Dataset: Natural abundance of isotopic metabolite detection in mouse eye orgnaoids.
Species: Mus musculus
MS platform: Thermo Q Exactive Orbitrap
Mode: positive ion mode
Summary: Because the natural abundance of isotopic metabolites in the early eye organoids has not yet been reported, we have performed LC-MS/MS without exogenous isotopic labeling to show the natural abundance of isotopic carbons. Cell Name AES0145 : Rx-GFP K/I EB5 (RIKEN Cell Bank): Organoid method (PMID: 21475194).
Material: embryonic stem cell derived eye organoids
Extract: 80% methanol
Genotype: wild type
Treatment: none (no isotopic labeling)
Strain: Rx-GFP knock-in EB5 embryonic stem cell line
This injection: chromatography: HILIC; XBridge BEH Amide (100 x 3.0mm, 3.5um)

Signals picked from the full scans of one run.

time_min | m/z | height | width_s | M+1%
8.08 | 124.0756 | 1.1e5 | 18 | -
8.11 | 102.1016 | 2.5e5 | 116 | -
8.11 | 264.2003 | 2.0e5 | 252 | -
8.11 | 170.1549 | 1.4e5 | 42 | -
8.11 | 61.0106 | 1.3e5 | 13 | -
8.11 | 141.1385 | 1.3e5 | 61 | -
8.11 | 162.1127 | 1.2e5 | 34 | -
8.11 | 203.1392 | 1.1e5 | 23 | -
8.11 | 125.1071 | 1.0e5 | 15 | -
8.11 | 141.1205 | 8.8e4 | 19 | -
8.11 | 156.0763 | 8.7e4 | 15 | -
8.11 | 84.0573 | 8.5e4 | 16 | -
8.11 | 91.0523 | 7.0e4 | 13 | -
8.13 | 232.0484 | 6.6e5 | 23 | -
8.13 | 150.0529 | 6.3e5 | 16 | -
8.13 | 92.0615 | 4.7e5 | 16 | -
8.13 | 69.0448 | 4.1e5 | 119 | -
8.13 | 129.1021 | 3.9e5 | 144 | -
8.13 | 151.0550 | 2.9e5 | 19 | -
8.13 | 209.9956 | 2.9e5 | 15 | -
8.13 | 132.1304 | 2.6e5 | 11 | -
8.13 | 148.0876 | 2.1e5 | 162 | -
8.13 | 178.1328 | 1.8e5 | 136 | -
8.13 | 224.0875 | 1.4e5 | 21 | -
8.13 | 204.1687 | 1.3e5 | 121 | -
8.13 | 136.9397 | 1.2e5 | 13 | -
8.13 | 181.1081 | 1.1e5 | 82 | -
8.13 | 234.0457 | 1.1e5 | 16 | -
8.13 | 171.0866 | 9.2e4 | 29 | -
8.16 | 151.0577 | 6.6e5 | 19 | -
8.16 | 132.1184 | 2.2e5 | 10 | -
8.16 | 143.1182 | 2.1e5 | 37 | -
8.16 | 277.1653 | 1.8e5 | 11 | -
8.16 | 134.1173 | 1.8e5 | 21 | -
8.16 | 174.0136 | 1.6e5 | 23 | -
8.16 | 230.2473 | 1.5e5 | 79 | -
8.16 | 142.1238 | 1.5e5 | 8 | -
8.16 | 257.0530 | 1.5e5 | 16 | -
8.16 | 203.1483 | 1.5e5 | 163 | -
8.16 | 205.1547 | 1.4e5 | 39 | -
8.16 | 134.0307 | 1.3e5 | 15 | -
8.16 | 279.2535 | 1.2e5 | 37 | -
8.16 | 277.2123 | 1.2e5 | 42 | -
8.16 | 61.0108 | 1.1e5 | 11 | -
8.16 | 114.0928 | 1.0e5 | 43 | -
8.16 | 172.1255 | 9.4e4 | 10 | -
8.16 | 188.1380 | 8.9e4 | 18 | -
8.16 | 204.1428 | 8.7e4 | 18 | -
8.16 | 160.1806 | 8.6e4 | 23 | -
8.19 | 207.1582 | 3.2e5 | 37 | -
8.19 | 247.1658 | 1.1e5 | 26 | -
8.22 | 150.0643 | 6.2e5 | 16 | -
8.22 | 132.1303 | 2.5e5 | 10 | -
8.24 | 162.0758 | 5.6e5 | 26 | -
8.24 | 150.0636 | 4.4e5 | 31 | -
8.24 | 146.1100 | 2.6e5 | 45 | -
8.24 | 189.1325 | 1.7e5 | 31 | -
8.24 | 202.1533 | 1.1e5 | 24 | -
8.27 | 182.0706 | 6.3e5 | 23 | -
8.27 | 118.0779 | 5.6e5 | 8 | -
8.27 | 90.0578 | 1.0e5 | 11 | -
8.27 | 148.0424 | 9.3e4 | 24 | -
8.27 | 228.1792 | 8.9e4 | 11 | -
8.30 | 140.0682 | 2.0e5 | 29 | -
8.32 | 156.0419 | 4.1e5 | 23 | -
8.32 | 198.1223 | 8.8e4 | 37 | -
8.35 | 182.0668 | 1.7e5 | 23 | -
8.35 | 445.1443 | 1.2e5 | 16 | -
8.35 | 371.2947 | 9.6e4 | 31 | -
8.35 | 201.1233 | 9.0e4 | 8 | -
8.35 | 168.0768 | 8.4e4 | 6 | -
8.38 | 121.0646 | 3.8e5 | 31 | -
8.38 | 193.1270 | 9.4e4 | 40 | -
8.38 | 175.1628 | 7.4e4 | 10 | -
8.40 | 223.1075 | 5.2e5 | 8 | -
8.40 | 242.0186 | 3.9e5 | 35 | -
8.40 | 72.0785 | 3.2e5 | 11 | -
8.40 | 132.1305 | 3.0e5 | 11 | -
8.40 | 220.0366 | 2.9e5 | 29 | -
8.40 | 195.1225 | 2.8e5 | 134 | -
8.40 | 566.1958 | 2.4e5 | 19 | -
8.40 | 502.2017 | 2.2e5 | 19 | -
8.40 | 185.1294 | 1.8e5 | 64 | -
8.40 | 156.0765 | 1.7e5 | 16 | -
8.40 | 260.0975 | 1.3e5 | 31 | -
8.40 | 168.1124 | 1.3e5 | 26 | -
8.40 | 160.0752 | 1.2e5 | 29 | -
8.40 | 173.1103 | 1.2e5 | 39 | -
8.40 | 536.1476 | 1.1e5 | 10 | -
8.40 | 224.0878 | 1.0e5 | 8 | -
8.40 | 202.1636 | 9.1e4 | 10 | -
8.43 | 130.0974 | 6.1e5 | 16 | -
8.43 | 183.0777 | 4.7e5 | 23 | -
8.43 | 317.1548 | 2.8e5 | 26 | -
8.43 | 118.0980 | 2.6e5 | 14 | -
8.43 | 227.2226 | 2.5e5 | 56 | -
8.43 | 120.1017 | 2.4e5 | 34 | -
8.43 | 148.0966 | 2.3e5 | 58 | -
8.43 | 142.1330 | 2.0e5 | 120 | -
8.43 | 383.0563 | 1.7e5 | 13 | -
8.43 | 204.0629 | 1.6e5 | 23 | -
8.43 | 218.1858 | 1.4e5 | 47 | -
8.43 | 155.0813 | 1.2e5 | 31 | -
8.43 | 193.9978 | 1.2e5 | 19 | -
8.43 | 747.2682 | 1.1e5 | 11 | -
8.43 | 173.1469 | 1.1e5 | 19 | -
8.43 | 248.2052 | 9.3e4 | 32 | -
8.43 | 157.1331 | 8.1e4 | 29 | -
8.43 | 151.1226 | 7.7e4 | 11 | -
8.46 | 150.1122 | 7.6e5 | 31 | -
8.46 | 118.0655 | 3.6e5 | 21 | -
8.46 | 201.9835 | 3.3e5 | 34 | -
8.46 | 438.2075 | 2.3e5 | 23 | -
8.46 | 243.0372 | 2.3e5 | 14 | -
8.46 | 263.0848 | 1.9e5 | 26 | -
8.46 | 194.1172 | 1.8e5 | 50 | -
8.46 | 175.1187 | 1.7e5 | 74 | -
8.46 | 227.0423 | 1.7e5 | 16 | -
8.46 | 258.1694 | 1.4e5 | 37 | -
8.46 | 227.0634 | 1.3e5 | 11 | -
8.46 | 91.0537 | 1.3e5 | 14 | -
8.46 | 164.0703 | 1.3e5 | 21 | -
8.46 | 319.0619 | 1.2e5 | 8 | -
8.46 | 126.0659 | 1.1e5 | 10 | -
8.46 | 211.1438 | 1.1e5 | 105 | -
8.46 | 298.1604 | 1.0e5 | 18 | -
8.46 | 235.1531 | 1.0e5 | 16 | -
8.46 | 115.0503 | 1.0e5 | 23 | -
8.46 | 258.1082 | 8.8e4 | 13 | -
8.48 | 220.1173 | 5.7e5 | 6 | -
8.48 | 163.0531 | 5.6e5 | 19 | -
8.48 | 255.1185 | 4.9e5 | 11 | -
8.48 | 305.0975 | 3.6e5 | 26 | -
8.48 | 200.0763 | 3.5e5 | 23 | -
8.48 | 188.0702 | 3.4e5 | 14 | -
8.48 | 264.0711 | 2.9e5 | 26 | -
8.48 | 140.0014 | 2.4e5 | 6 | -
8.48 | 381.1494 | 2.1e5 | 23 | -
8.48 | 237.0864 | 1.8e5 | 18 | -
8.48 | 176.0917 | 1.8e5 | 69 | -
8.48 | 182.0986 | 1.6e5 | 14 | -
8.48 | 123.0402 | 1.5e5 | 14 | -
8.48 | 152.0704 | 1.5e5 | 82 | -
8.48 | 174.1124 | 1.4e5 | 43 | -
8.48 | 97.0760 | 1.3e5 | 115 | -
8.48 | 182.1079 | 1.2e5 | 16 | -
8.48 | 125.1071 | 1.1e5 | 31 | -
8.51 | 182.0896 | 8.0e5 | 19 | -
8.51 | 118.1005 | 4.0e5 | 11 | -
8.51 | 182.0920 | 3.1e5 | 23 | -
8.51 | 118.0523 | 2.5e5 | 23 | -
8.51 | 118.1205 | 2.2e5 | 26 | -
8.54 | 151.0969 | 2.1e5 | 42 | -
8.54 | 138.0659 | 1.1e5 | 14 | -
8.56 | 118.0929 | 6.0e5 | 19 | -
8.56 | 116.0646 | 4.6e5 | 6 | -
8.56 | 182.0952 | 1.7e5 | 23 | -
8.56 | 148.0036 | 1.3e5 | 26 | -
8.56 | 214.1639 | 1.0e5 | 23 | -
8.56 | 204.1428 | 9.2e4 | 16 | -
8.59 | 134.0808 | 4.0e5 | 136 | -
8.59 | 132.1306 | 3.8e5 | 19 | -
8.59 | 159.1676 | 3.0e5 | 110 | -
8.59 | 152.1067 | 2.5e5 | 238 | -
8.59 | 210.1534 | 2.4e5 | 146 | -
8.59 | 102.0652 | 2.4e5 | 168 | -
8.59 | 142.1238 | 1.8e5 | 13 | -
8.59 | 164.1281 | 1.7e5 | 27 | -
8.59 | 314.2371 | 1.4e5 | 29 | -
8.59 | 154.1327 | 9.4e4 | 13 | -
8.59 | 184.0730 | 7.2e4 | 11 | -
8.62 | 162.0499 | 8.0e5 | 32 | -
8.62 | 115.0695 | 7.1e5 | 163 | -
8.62 | 96.0807 | 6.7e5 | 27 | -
8.62 | 124.0238 | 5.4e5 | 29 | -
8.62 | 178.0237 | 4.8e5 | 29 | -
8.62 | 96.9217 | 3.9e5 | 11 | -
8.62 | 80.0494 | 3.1e5 | 26 | -
8.62 | 171.1311 | 2.9e5 | 150 | -
8.62 | 134.0599 | 2.9e5 | 18 | -
8.62 | 162.0911 | 2.7e5 | 24 | -
8.62 | 145.1519 | 2.5e5 | 144 | -
8.62 | 98.0964 | 2.5e5 | 40 | -
8.62 | 127.1221 | 2.3e5 | 141 | -
8.62 | 253.2383 | 2.3e5 | 27 | -
8.62 | 243.1006 | 2.3e5 | 32 | -
8.62 | 159.1229 | 2.2e5 | 21 | -
8.62 | 326.2064 | 2.2e5 | 29 | -
8.62 | 219.1432 | 2.0e5 | 23 | -
8.62 | 115.0632 | 2.0e5 | 176 | -
8.62 | 233.0627 | 1.9e5 | 29 | -
8.62 | 140.1431 | 1.8e5 | 68 | -
8.62 | 197.1282 | 1.8e5 | 170 | -
8.62 | 204.1228 | 1.8e5 | 14 | -
8.62 | 101.0709 | 1.8e5 | 94 | -
8.62 | 169.1154 | 1.8e5 | 183 | -
8.62 | 73.0778 | 1.7e5 | 26 | -
8.62 | 238.0323 | 1.7e5 | 6 | -
8.62 | 213.2062 | 1.3e5 | 42 | -
8.62 | 205.1549 | 1.3e5 | 96 | -
